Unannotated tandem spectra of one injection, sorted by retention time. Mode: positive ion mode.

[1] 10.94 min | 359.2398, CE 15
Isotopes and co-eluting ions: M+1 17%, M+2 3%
359.2411	100
184.9848	7
214.9738	5
309.8409	4
179.9688	4
275.0303	4
295.6757	4
245.7845	4
334.2066	4
261.2324	3
246.0186	3
159.0844	3
231.7502	3
180.0461	2
231.7901	2
247.1753	2

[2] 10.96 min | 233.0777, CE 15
108.0682	100
147.0525	67
165.0793	65
172.1080	58
194.8925	58
166.0945	50
195.0030	40
200.1057	38
133.0769	37
174.1256	35
112.9514	33
150.0755	31
192.1471	31
213.0065	31
177.1375	29

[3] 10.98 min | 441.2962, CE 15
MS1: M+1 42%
441.2912	100
226.7980	64
337.0162	56
315.2778	56
413.0505	48
138.1107	43
409.3672	41
289.8379	39
304.3274	39
337.3806	39
291.9002	33
343.3937	33
348.2333	33
286.2041	31
309.3390	31
308.6990	30
320.9080	30
124.9424	29

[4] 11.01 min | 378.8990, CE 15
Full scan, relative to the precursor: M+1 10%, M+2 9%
144.0564	100
286.2131	94
195.0024	83

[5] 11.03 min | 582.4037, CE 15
582.3975	100
240.0036	8
296.9375	7
195.1134	6
106.9514	6
242.9250	6
310.8574	4
226.9476	4
158.9639	3
391.1839	3

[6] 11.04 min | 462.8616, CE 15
122.9241	100
424.7687	32
106.9512	31
457.9279	30
214.9511	27
159.9972	20
202.8606	19
420.2227	19
405.9523	18
461.1174	16
209.9008	14
200.8562	13

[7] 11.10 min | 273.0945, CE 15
180.0832	100
214.1360	95
158.0975	76
255.2547	62
114.9449	56
244.1419	54
134.0996	51
135.0009	49
273.0968	46
189.1066	45
214.0984	43
120.0455	41

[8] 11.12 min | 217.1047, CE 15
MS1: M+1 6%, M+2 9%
217.1079	100
187.1913	70
157.9937	62
119.0582	58
105.0699	55
165.1243	53
143.0730	45
175.1303	45
152.0219	42
150.9747	35
214.1330	35
106.8738	32
125.9464	32
200.0260	32
165.9890	30
115.0551	28
121.8566	28
148.0230	28

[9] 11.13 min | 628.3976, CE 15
628.3915	100
616.5765	73
271.7971	68
564.3058	68
139.8873	54
420.7461	49
409.8043	43
571.3247	35
162.8825	34
236.9153	33
252.9655	33
425.2915	30
479.9468	30
458.7928	29
535.2831	29
543.7095	29
517.1694	28
568.9669	28

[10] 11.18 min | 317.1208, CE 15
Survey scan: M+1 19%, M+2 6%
317.1245	100
248.0300	45
150.1086	42
188.1046	39
132.0838	38
164.1180	36
187.1072	35
271.1197	32
268.1106	29
284.2404	29
131.0827	29
248.8395	27
219.1712	23
133.1441	22
284.1983	20

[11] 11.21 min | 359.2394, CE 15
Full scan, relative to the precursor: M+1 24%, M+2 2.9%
359.2435	100
359.2355	47
291.2660	12
273.8833	12
167.0677	9
313.1971	7
286.8784	7
174.0943	6
353.2410	6
221.0842	6
344.0451	6
228.1993	6
335.9053	6
297.0289	5
184.0099	5
235.0278	5
332.2940	5
295.0961	5

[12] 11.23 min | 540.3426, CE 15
182.9608	100
200.8618	86
162.9007	58
202.9945	44
500.9547	33

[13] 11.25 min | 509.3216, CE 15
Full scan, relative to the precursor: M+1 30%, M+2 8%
400.4576	100
150.0921	90
349.1966	90
236.2268	76
104.9859	73
108.9320	71
322.7272	71
504.8826	69
486.5672	65
144.0052	61
149.1088	61
161.9617	60
396.9919	60
397.7671	60
498.4332	60
176.0086	58
220.8497	58
410.7148	58

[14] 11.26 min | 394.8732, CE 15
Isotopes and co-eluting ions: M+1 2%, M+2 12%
306.7538	100
375.4197	65
184.8896	56
331.0343	52
360.2753	44
211.2506	40
292.0059	38
317.6939	38
319.8537	38
119.8776	37
301.9876	35
357.1465	35
286.8118	31
245.8337	27
322.3052	27

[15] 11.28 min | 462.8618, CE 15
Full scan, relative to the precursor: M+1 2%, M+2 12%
226.9510	100
262.9502	100
190.9142	76
124.9236	74
106.9503	66
239.8210	61
107.0669	55
202.1445	50
321.6698	50
446.1171	45
124.9621	42
307.2018	42
122.9241	39
222.1910	39
438.3793	39
423.2005	37

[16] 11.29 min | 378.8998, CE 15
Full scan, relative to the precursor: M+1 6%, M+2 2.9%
149.1320	100
362.3196	50
106.9525	41
185.8895	36
298.1799	34
253.1775	27
114.8922	25
160.9010	25

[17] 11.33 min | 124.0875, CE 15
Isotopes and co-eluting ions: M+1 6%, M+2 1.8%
124.0896	100
120.9881	88
118.3157	72
108.6611	67
113.4152	67
109.3594	65
114.7253	53
104.2225	47
101.0609	37
113.3978	25

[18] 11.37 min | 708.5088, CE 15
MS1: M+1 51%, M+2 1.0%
495.2640	100
551.3279	63
663.4507	47
607.3885	41
439.2034	35
496.2687	29
664.4650	23
552.3269	19
383.1386	18
440.2094	18
664.4423	14
327.0749	11
665.4591	10
608.3887	9
474.4087	8
634.6088	7
475.5245	7
345.6973	6

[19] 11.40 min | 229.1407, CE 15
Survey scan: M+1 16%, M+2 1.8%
177.0704	100
174.1286	80
229.1425	76
183.1158	68
125.0729	64
171.0890	60
106.0131	54
133.0479	54
220.0287	48
145.0759	46
156.0444	46
226.2367	46
146.0596	44
215.1090	38
105.0464	36
186.1339	36
125.0373	28
194.8951	28

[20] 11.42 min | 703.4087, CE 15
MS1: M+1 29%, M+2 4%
703.4014	100
438.3528	96
258.9064	87
656.8735	74
665.2432	67
438.0419	61
383.7056	46
413.1028	43
112.8940	41
380.6833	39
258.8990	35
294.9427	35
460.7702	35
461.5167	35
609.9346	35
226.9988	33
362.9316	33
411.3279	33

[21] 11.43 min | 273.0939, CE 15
135.9311	100
194.1134	91
220.2062	88
128.0486	79
230.1852	73
142.0788	70
132.0541	61
132.0890	52
192.1373	52
185.1353	45

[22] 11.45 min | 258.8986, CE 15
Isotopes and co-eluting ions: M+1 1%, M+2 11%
177.1107	100
107.9907	83
107.0621	78
195.1406	72
172.0469	70
244.9164	70
176.1775	63
188.9009	63
164.8991	59
180.0613	59
214.1684	57
124.0555	56
174.1070	50
243.8143	50
134.0999	48
110.0815	44
114.8652	44
175.8322	43

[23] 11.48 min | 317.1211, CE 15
317.1163	100
317.1248	43
278.1460	40
201.0712	32
271.1163	30
188.1360	23
233.1190	23
107.9871	18
181.9622	18
232.1109	17
241.1071	16

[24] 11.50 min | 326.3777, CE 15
326.3802	100
240.1624	79
134.0697	71
158.0743	62
281.2971	62
194.1989	59
195.0004	55
242.1655	53
170.0741	47

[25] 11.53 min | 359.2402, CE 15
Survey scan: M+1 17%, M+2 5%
359.2436	100
359.2355	37
315.1458	18
164.8569	14
224.2141	13
346.3870	13
312.8872	12
210.8550	12
324.1130	9
286.1007	7
129.0389	7
126.0781	6
184.1207	6
295.7744	6
236.1561	6
273.8110	6
228.2766	6
268.3013	6

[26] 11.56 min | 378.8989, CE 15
225.9167	100
338.1024	91
187.0520	82
342.0103	68
296.1294	64

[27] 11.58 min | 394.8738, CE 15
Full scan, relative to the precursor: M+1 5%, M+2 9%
374.7701	100
360.8160	89
285.0741	67
267.8978	65
323.2612	65
322.2054	64
255.0210	60
315.1495	60
371.9984	60
168.1306	58
182.0345	58
271.8448	58
351.9635	58
189.2118	56
275.2848	56
390.8235	56
279.7440	53
334.2426	53

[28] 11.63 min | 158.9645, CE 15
115.0555	100
146.0753	100
143.0740	91
123.0935	86
116.0512	74
147.0795	65
136.0871	51
140.0487	47
133.0755	44
109.0178	42
157.0856	42
121.0635	35

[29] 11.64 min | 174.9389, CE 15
135.0914	100
143.0673	94
118.0673	92
136.0230	85
149.0822	75
159.0892	64
119.0577	56
132.0817	56
133.0624	56
144.0819	56
146.0588	56
148.0848	42
141.0711	39
136.0277	31

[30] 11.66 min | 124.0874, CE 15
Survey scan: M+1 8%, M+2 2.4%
118.8675	100
124.0896	91
102.0527	64
112.1329	21
104.0285	21

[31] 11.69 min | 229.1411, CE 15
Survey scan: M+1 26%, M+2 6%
104.0482	100
229.1384	98
174.1006	80
172.0834	70
108.0820	68
158.0981	56
185.1066	56
148.0991	56
130.0413	50
174.0790	44
203.1283	44
174.1153	42
118.0650	34
174.1066	33
130.0671	30
132.0603	28
132.0666	28

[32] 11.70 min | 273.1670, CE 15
212.1062	100
262.1050	88
168.0812	79
232.0762	74
273.1640	73
243.0913	69
170.0728	62
232.1828	62
129.0709	60
260.1079	57
173.1045	52
187.1604	48
192.1093	45
230.1161	43
261.8044	36

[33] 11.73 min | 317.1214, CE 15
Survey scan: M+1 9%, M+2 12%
317.1200	100
274.9042	53
313.3235	48
201.1452	31
123.1305	24
303.1335	23
145.0115	23
303.7087	20
170.0884	18
137.9392	17
240.0872	17
238.9909	16
239.0381	16
253.2405	15

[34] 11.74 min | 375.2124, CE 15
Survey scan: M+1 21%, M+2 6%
326.9006	100
283.0953	91
315.1565	83
302.1926	74
331.1793	60
222.0978	51
287.1641	43
375.2126	35

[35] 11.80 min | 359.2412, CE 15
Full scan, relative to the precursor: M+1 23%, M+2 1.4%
359.2424	100
359.2361	77
290.1222	14
105.0448	12
102.0934	11
271.8723	10
287.9344	10
298.9171	8
349.7262	8
194.0220	7
254.0725	7
258.0475	6
345.1862	6
170.8288	6
224.0317	6
152.1609	5
188.9251	5
297.9218	5

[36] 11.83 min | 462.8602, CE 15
271.1233	100
158.9676	65
370.2584	43
381.3585	33
243.1759	32
319.1849	30
397.1968	30
262.8704	29
403.4867	29
135.0075	25
123.9395	24
228.1999	24
361.1474	24

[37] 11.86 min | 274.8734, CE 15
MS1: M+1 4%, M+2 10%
201.0472	100
183.0344	48
218.0410	38
146.0872	36
239.0838	34
236.1930	32
154.0797	30
223.0515	29
152.0723	26
185.1144	26
189.0664	25
143.0031	24
163.0943	24
190.0996	24
199.0324	23
150.1140	21
171.0346	18
205.1449	17

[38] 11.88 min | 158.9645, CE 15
154.0625	100
130.0637	84
129.0681	78
145.0721	73
123.0813	70
135.0923	62
144.0838	53
106.0669	49
143.0808	48
156.0814	46
146.0820	45

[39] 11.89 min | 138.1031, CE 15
138.1055	100
122.5363	50
138.1004	17

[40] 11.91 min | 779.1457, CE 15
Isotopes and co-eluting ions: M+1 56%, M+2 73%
779.1544	100
348.3132	70
106.9511	69
438.9140	62
220.2647	58
481.8015	56
556.0304	49
139.0725	47
660.1196	47
451.2493	42
459.2420	41
617.4554	39
738.2101	39
383.3033	38
349.1227	37
523.3358	37
314.0794	36
524.4342	36

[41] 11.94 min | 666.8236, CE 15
242.9246	100
640.2762	66
122.9237	64
158.9670	59
446.8918	59
555.6465	56
329.2341	54
242.9304	51
144.9293	49
362.9241	46
394.8720	39
326.8132	37
414.0093	37
311.2967	36
124.9242	34
518.0707	34
311.0731	33
508.2365	33

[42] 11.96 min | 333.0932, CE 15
240.2672	100
295.1542	84
212.0387	74
241.2676	65
295.0198	65
174.1108	58
119.0853	55
317.3043	45

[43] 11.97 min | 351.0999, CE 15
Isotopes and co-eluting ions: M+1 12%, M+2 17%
130.0660	100
216.8428	92
202.1113	79
269.0721	67
218.2343	62
222.2617	62
225.1028	58

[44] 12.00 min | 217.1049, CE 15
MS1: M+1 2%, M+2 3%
176.1420	100
144.9535	91
107.0599	89
120.0830	83
138.1260	71
179.2083	71
177.0722	60
205.0516	56
175.0995	54
124.0822	54
217.1025	52
161.0950	51
161.1824	51
191.2143	49
196.9461	46
167.2164	43

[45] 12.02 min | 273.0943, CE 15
146.0955	100
188.1071	95
199.1268	75
149.0634	64
174.1031	57
214.1575	57
125.0877	34
176.1416	34
256.1478	32

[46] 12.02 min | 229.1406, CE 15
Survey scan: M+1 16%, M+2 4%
160.0877	100
149.0793	86
147.0795	79
191.0972	77
145.0767	58
144.0815	53
163.1080	53
117.0705	51
145.0877	46
201.1210	46
122.0794	46
148.0857	44
196.0972	44
105.0694	35
191.1417	35

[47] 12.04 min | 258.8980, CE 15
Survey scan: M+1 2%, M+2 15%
158.8171	100
186.1178	98
165.9089	80
189.1155	76
185.9204	69
171.0277	60
178.1001	60
183.8153	60
105.0216	58
167.1214	58
242.8153	58
130.9725	58
217.1099	56
120.0056	53
108.0184	49
172.1109	47
175.1259	47
147.1039	44

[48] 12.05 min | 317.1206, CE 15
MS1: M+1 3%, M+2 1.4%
317.1179	100
137.1102	24
248.1469	18
276.2283	17
199.7900	14
303.1483	14
216.0935	13
244.1522	13
120.0915	12

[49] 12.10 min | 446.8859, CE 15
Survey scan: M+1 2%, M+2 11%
302.1339	100
158.9620	97
337.1227	69
428.2716	66
108.9528	50
429.7221	44

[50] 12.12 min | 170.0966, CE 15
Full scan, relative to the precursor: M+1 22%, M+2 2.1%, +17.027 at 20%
170.0989	100
152.0615	45
123.0531	33
142.0714	29
142.0788	23
123.0231	22
148.0399	22
124.0190	20
132.1332	19
142.0553	19
116.0945	14
123.0323	14
109.8592	14
115.1231	14
123.1656	14
154.0815	14
107.9342	13
124.1411	13

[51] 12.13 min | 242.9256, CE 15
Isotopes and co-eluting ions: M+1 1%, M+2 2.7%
175.1366	100
145.0746	97
147.0928	84
232.2150	79
147.0704	76
206.9809	74
238.2577	74
184.2264	71
144.0800	68
114.0334	66
154.8960	61
163.0909	58
212.1411	58
227.7881	58
159.0943	55
178.0713	50
182.0978	47
170.0721	45

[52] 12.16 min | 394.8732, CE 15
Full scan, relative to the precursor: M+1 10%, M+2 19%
310.3105	100
325.0063	88
221.2148	75
205.1455	67
350.2387	65
105.0697	58
357.1455	58
278.9513	50
229.1385	43
327.1004	38

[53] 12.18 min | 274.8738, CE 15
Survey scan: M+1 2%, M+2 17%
201.0470	100
152.0633	67
103.0307	53
128.0607	53
151.0670	47
264.0696	44
132.1006	43
201.0413	39
111.0222	35
127.1318	35
229.9166	35
179.0720	32
195.0950	32
256.2969	32
210.0801	30
151.9559	29
260.1879	29
174.9990	28

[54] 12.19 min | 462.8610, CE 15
403.8903	100
289.1276	93
122.9249	86
357.7531	86
231.7569	74
298.1012	69
218.9625	67
367.6776	64
326.1333	62
424.3050	62
425.8774	57
102.9480	56
174.9597	55
298.7925	55
242.9260	52
126.8821	50
370.1911	50
158.0382	48

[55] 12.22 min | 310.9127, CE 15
273.1264	100
184.1118	88
201.1397	76
198.1289	71
224.0691	68
163.0718	62
236.1360	62
269.0797	62
298.1736	56
188.0067	41

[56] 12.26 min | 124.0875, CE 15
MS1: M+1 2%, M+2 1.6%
124.0837	100
103.1300	79
119.8800	79
110.0840	69
114.8429	62
116.0888	59
119.8358	28
112.1327	26

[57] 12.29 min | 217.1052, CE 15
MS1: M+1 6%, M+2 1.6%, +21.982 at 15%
115.0570	100
119.0640	90
133.0879	82
141.8855	75
174.0893	69
180.1174	55
189.1375	49
185.1040	47
147.0885	43
173.0701	41
173.1074	35
201.0740	33
108.0907	31
161.0865	31

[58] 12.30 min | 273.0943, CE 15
142.0623	100
212.0508	93
109.0772	86
175.0972	83
135.0840	78
161.1327	72
217.1072	59
178.1120	55
149.0886	52
150.0535	52
174.0998	52
202.1651	52

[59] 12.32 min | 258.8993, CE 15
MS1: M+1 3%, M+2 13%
190.9124	100
247.8594	86
127.9754	82
144.0853	69
124.8847	65
251.9590	63
150.0752	59
144.0613	57
194.8512	57
146.0850	55
176.8629	53
228.9111	53
253.8485	53
211.2114	49
199.1235	47
217.2359	47
136.0903	45
211.2347	43

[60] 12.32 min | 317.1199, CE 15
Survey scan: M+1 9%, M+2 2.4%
317.1229	100
296.8578	42
286.0009	38
168.0665	34
208.0641	32
146.0582	31
277.1558	31
195.9961	28
214.1357	27
184.8897	25
255.9976	25
129.0175	24
202.1217	24
157.0981	22
121.9110	21
174.8901	21
269.9672	21

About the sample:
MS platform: Waters SYNAPT G2-S
